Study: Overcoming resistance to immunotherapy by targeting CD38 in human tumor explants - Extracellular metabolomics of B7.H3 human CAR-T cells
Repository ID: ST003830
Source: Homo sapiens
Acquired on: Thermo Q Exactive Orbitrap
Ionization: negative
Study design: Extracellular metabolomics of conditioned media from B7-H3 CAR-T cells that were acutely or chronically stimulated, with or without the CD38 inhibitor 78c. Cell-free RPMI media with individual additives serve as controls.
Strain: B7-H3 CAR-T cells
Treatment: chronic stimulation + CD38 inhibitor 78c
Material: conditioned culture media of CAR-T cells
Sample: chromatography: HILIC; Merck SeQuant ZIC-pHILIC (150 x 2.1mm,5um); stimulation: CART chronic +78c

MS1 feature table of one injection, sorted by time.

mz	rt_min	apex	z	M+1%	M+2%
210.038	6.55	4.1e5	-	-	-
89.015	6.55	4.0e5	-	-	-
430.084	6.57	2.9e5	-	-	-
89.034	6.59	4.2e5	-	-	-
179.056	6.61	8.5e5	-	-	-
99.006	6.61	8.0e5	-	-	-
232.020	6.61	4.5e5	-	-	-
159.015	6.61	3.7e5	-	-	-
89.027	6.63	2.1e6	-	-	-
166.054	6.63	6.2e5	-	-	-
202.119	6.65	5.3e5	-	-	-
89.048	6.65	3.8e5	-	-	-
89.020	6.72	5.3e5	-	-	-
131.091	6.78	1.3e6	-	-	-
150.042	6.78	3.5e5	-	-	-
194.906	6.78	3.4e5	-	-	-
142.998	6.82	5.3e5	-	-	-
270.101	6.82	4.5e5	-	-	-
306.057	6.84	4.1e5	-	-	-
153.030	6.84	3.5e5	-	-	-
236.004	6.86	7.7e5	-	-	-
111.009	6.90	1.8e6	-	-	-
339.927	6.92	3.4e5	-	-	-
209.949	6.94	2.6e6	1	12	14
146.082	6.94	1.1e6	-	-	-
243.899	6.94	3.0e5	-	-	-
128.031	6.95	4.7e5	-	-	-
357.938	6.95	3.0e5	-	-	-
257.986	7.01	2.2e6	1	7	-
141.017	7.01	1.1e6	-	-	-
275.996	7.01	3.8e5	-	-	-
201.025	7.03	2.1e6	-	-	-
155.001	7.03	1.5e6	-	-	-
217.083	7.03	5.8e5	-	-	-
203.023	7.03	3.6e5	-	-	-
365.135	7.05	3.2e5	-	-	-
364.037	7.07	7.2e5	-	-	-
341.120	7.07	5.8e5	-	-	-
307.067	7.07	4.8e5	-	-	-
278.124	7.09	3.0e6	1	13	-
320.062	7.09	2.9e6	1	12	-
302.051	7.09	1.8e6	-	-	-
142.998	7.09	1.8e6	-	-	-
430.084	7.09	1.3e6	-	-	-
270.047	7.09	8.1e5	-	-	-
171.077	7.09	6.3e5	-	-	-
339.068	7.09	5.5e5	-	-	-
327.997	7.09	3.4e5	-	-	-
227.960	7.11	1.9e6	-	-	-
295.033	7.11	1.6e6	-	-	-
188.092	7.11	1.6e6	-	-	-
230.103	7.11	1.4e6	-	-	-
408.090	7.11	1.3e6	-	-	-
210.038	7.11	1.1e6	-	-	-
163.025	7.11	9.0e5	-	-	-
324.033	7.11	8.7e5	-	-	-
317.044	7.11	6.2e5	-	-	-
196.061	7.11	5.8e5	-	-	-
377.072	7.11	5.5e5	-	-	-
73.029	7.11	5.3e5	-	-	-
251.003	7.11	5.2e5	-	-	-
230.067	7.11	4.2e5	-	-	-
283.085	7.11	4.2e5	-	-	-
339.123	7.11	4.1e5	-	-	-
302.000	7.11	3.9e5	-	-	-
151.019	7.11	3.5e5	-	-	-
202.072	7.11	2.9e5	-	-	-
291.035	7.13	2.8e6	1	13	-
146.046	7.13	2.7e6	-	-	-
365.036	7.13	2.0e6	1	21	-
259.129	7.13	1.7e6	-	-	-
246.061	7.13	1.6e6	-	-	-
226.083	7.13	1.5e6	-	-	-
216.051	7.13	1.5e6	-	-	-
155.010	7.13	1.2e6	-	-	-
273.072	7.13	1.2e6	-	-	-
153.067	7.13	1.1e6	-	-	-
131.010	7.13	1.0e6	-	-	-
227.067	7.13	9.0e5	-	-	-
116.066	7.13	8.9e5	-	-	-
248.077	7.13	8.9e5	-	-	-
292.082	7.13	8.4e5	-	-	-
198.040	7.13	7.7e5	-	-	-
303.053	7.13	7.7e5	-	-	-
151.051	7.13	7.5e5	-	-	-
109.040	7.13	7.4e5	-	-	-
197.056	7.13	6.9e5	-	-	-
83.014	7.13	6.8e5	-	-	-
152.035	7.13	6.8e5	-	-	-
201.113	7.13	6.7e5	-	-	-
203.019	7.13	6.6e5	-	-	-
116.035	7.13	5.9e5	-	-	-
188.056	7.13	5.8e5	-	-	-
221.066	7.13	5.4e5	-	-	-
185.056	7.13	5.3e5	-	-	-
217.071	7.13	5.2e5	-	-	-
177.040	7.13	5.0e5	-	-	-
247.063	7.13	4.8e5	-	-	-
213.040	7.13	4.6e5	-	-	-
199.072	7.13	4.5e5	-	-	-
273.061	7.13	3.8e5	-	-	-
91.739	7.13	3.2e5	-	-	-
369.007	7.13	3.1e5	-	-	-
231.051	7.15	2.7e6	-	-	-
128.043	7.15	2.4e6	-	-	-
201.040	7.15	2.3e6	-	-	-
335.062	7.15	1.5e6	-	-	-
228.098	7.15	1.3e6	-	-	-
329.051	7.15	1.0e6	-	-	-
214.035	7.15	9.1e5	-	-	-
319.048	7.15	8.3e5	-	-	-
149.045	7.15	7.3e5	-	-	-
345.063	7.15	7.1e5	-	-	-
347.043	7.15	7.1e5	-	-	-
165.067	7.15	6.9e5	-	-	-
156.030	7.15	6.5e5	-	-	-
171.066	7.15	6.0e5	-	-	-
169.087	7.15	5.7e5	-	-	-
193.035	7.15	5.3e5	-	-	-
82.030	7.15	5.2e5	-	-	-
228.087	7.15	5.1e5	-	-	-
265.056	7.15	5.1e5	-	-	-
110.024	7.15	4.9e5	-	-	-
363.057	7.15	4.9e5	-	-	-
235.046	7.15	4.8e5	-	-	-
293.114	7.15	4.6e5	-	-	-
218.067	7.15	4.3e5	-	-	-
298.054	7.15	4.1e5	-	-	-
301.056	7.15	4.0e5	-	-	-
328.067	7.15	3.6e5	-	-	-
187.025	7.17	2.9e6	-	-	-
128.046	7.17	1.2e6	-	-	-
203.036	7.17	1.1e6	-	-	-
139.999	7.17	9.7e5	-	-	-
127.004	7.17	9.7e5	-	-	-
231.031	7.17	7.1e5	-	-	-
247.045	7.17	7.1e5	-	-	-
141.019	7.17	7.1e5	-	-	-
417.067	7.17	6.9e5	-	-	-
128.050	7.17	6.3e5	-	-	-
135.056	7.17	6.1e5	-	-	-
154.014	7.17	4.2e5	-	-	-
389.072	7.17	3.4e5	-	-	-
199.097	7.17	2.9e5	-	-	-
229.082	7.19	2.3e6	-	-	-
136.040	7.19	2.2e6	-	-	-
172.025	7.19	2.2e6	-	-	-
168.078	7.19	2.0e6	-	-	-
277.056	7.19	1.9e6	-	-	-
383.046	7.19	1.7e6	-	-	-
155.001	7.19	1.4e6	-	-	-
389.083	7.19	1.0e6	-	-	-
255.062	7.19	9.7e5	-	-	-
155.046	7.19	8.9e5	-	-	-
191.031	7.19	8.3e5	-	-	-
317.018	7.19	6.7e5	-	-	-
257.986	7.19	6.5e5	-	-	-
167.046	7.19	5.5e5	-	-	-
173.026	7.19	4.9e5	-	-	-
273.042	7.19	4.5e5	-	-	-
114.019	7.19	4.3e5	-	-	-
159.010	7.20	3.0e6	-	-	-
199.024	7.20	1.6e6	-	-	-
180.033	7.20	1.4e6	-	-	-
98.025	7.20	8.3e5	-	-	-
146.966	7.20	8.1e5	-	-	-
331.067	7.20	8.0e5	-	-	-
158.014	7.20	7.6e5	-	-	-
289.056	7.20	7.1e5	-	-	-
165.991	7.20	5.6e5	-	-	-
330.063	7.20	5.5e5	-	-	-
121.082	7.20	5.4e5	-	-	-
292.067	7.20	5.3e5	-	-	-
178.054	7.20	4.4e5	-	-	-
210.025	7.20	3.0e5	-	-	-
117.068	7.22	1.3e6	-	-	-
123.056	7.22	1.2e6	-	-	-
407.094	7.22	7.3e5	-	-	-
205.035	7.22	6.0e5	-	-	-
339.104	7.22	4.6e5	-	-	-
178.072	7.22	4.3e5	-	-	-
341.066	7.22	3.7e5	-	-	-
238.020	7.22	3.1e5	-	-	-
192.052	7.22	2.8e5	-	-	-
254.015	7.24	2.8e6	1	8	-
86.025	7.24	2.4e6	-	-	-
159.066	7.24	2.4e6	1	8	-
120.070	7.24	1.8e6	-	-	-
278.063	7.24	1.1e6	-	-	-
200.020	7.24	9.8e5	-	-	-
283.118	7.24	9.4e5	-	-	-
186.077	7.24	8.6e5	-	-	-
319.041	7.24	5.5e5	-	-	-
277.024	7.24	4.9e5	-	-	-
301.067	7.24	4.4e5	-	-	-
197.045	7.24	2.9e5	-	-	-
236.004	7.26	7.4e5	-	-	-
173.056	7.26	5.7e5	-	-	-
157.123	7.26	3.9e5	-	-	-
116.106	7.26	3.0e5	-	-	-
